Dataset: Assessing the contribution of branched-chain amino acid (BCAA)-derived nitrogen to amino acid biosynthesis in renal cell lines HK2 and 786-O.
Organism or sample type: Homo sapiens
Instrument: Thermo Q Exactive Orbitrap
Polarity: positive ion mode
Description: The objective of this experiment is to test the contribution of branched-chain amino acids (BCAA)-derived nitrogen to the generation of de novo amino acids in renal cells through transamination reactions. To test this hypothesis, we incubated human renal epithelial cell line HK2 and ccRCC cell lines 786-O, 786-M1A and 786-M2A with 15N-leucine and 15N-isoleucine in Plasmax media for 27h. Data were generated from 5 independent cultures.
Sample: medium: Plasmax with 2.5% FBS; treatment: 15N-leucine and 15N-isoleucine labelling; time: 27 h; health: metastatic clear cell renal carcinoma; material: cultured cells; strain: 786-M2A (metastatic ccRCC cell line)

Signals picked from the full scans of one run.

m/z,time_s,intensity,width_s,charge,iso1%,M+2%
158.094,380,4.0e5,23,-,-,-
195.044,380,2.3e5,12,-,-,-
355.037,380,1.1e5,17,-,-,-
328.153,381,3.6e5,19,-,-,-
253.969,381,1.4e5,15,-,-,-
253.115,382,7.5e5,17,-,-,-
329.153,382,2.9e5,14,-,-,-
164.136,382,2.5e5,15,-,-,-
139.049,382,2.3e5,16,-,-,-
154.026,382,2.3e5,10,-,-,-
217.993,382,2.2e5,24,-,-,-
234.133,382,2.1e5,42,-,-,-
89.059,382,2.0e5,5,-,-,-
193.094,382,1.2e5,16,-,-,-
333.055,384,3.3e5,10,-,-,-
88.112,384,2.6e5,42,-,-,-
114.066,384,1.8e5,10,-,-,-
540.446,384,1.0e5,16,-,-,-
297.079,385,2.3e5,21,-,-,-
89.071,385,2.1e5,115,-,-,-
161.031,385,1.0e5,10,-,-,-
117.077,386,8.3e5,13,-,-,-
99.055,386,2.1e5,29,-,-,-
198.185,386,2.0e5,29,-,-,-
202.180,386,1.2e5,15,-,-,-
289.256,386,1.0e5,15,-,-,-
275.951,387,2.6e5,7,-,-,-
232.190,387,2.1e5,21,-,-,-
101.107,387,9.8e4,11,-,-,-
98.984,389,5.4e5,9,-,-,-
276.195,389,3.3e5,24,-,-,-
282.119,389,2.8e5,23,-,-,-
81.044,389,2.6e5,25,-,-,-
122.096,389,2.0e5,19,-,-,-
80.948,390,3.5e5,25,-,-,-
262.143,390,1.7e5,18,-,-,-
123.055,391,2.6e5,15,-,-,-
132.102,391,1.7e5,11,-,-,-
251.174,391,1.5e5,10,-,-,-
100.112,392,1.1e6,46,-,-,-
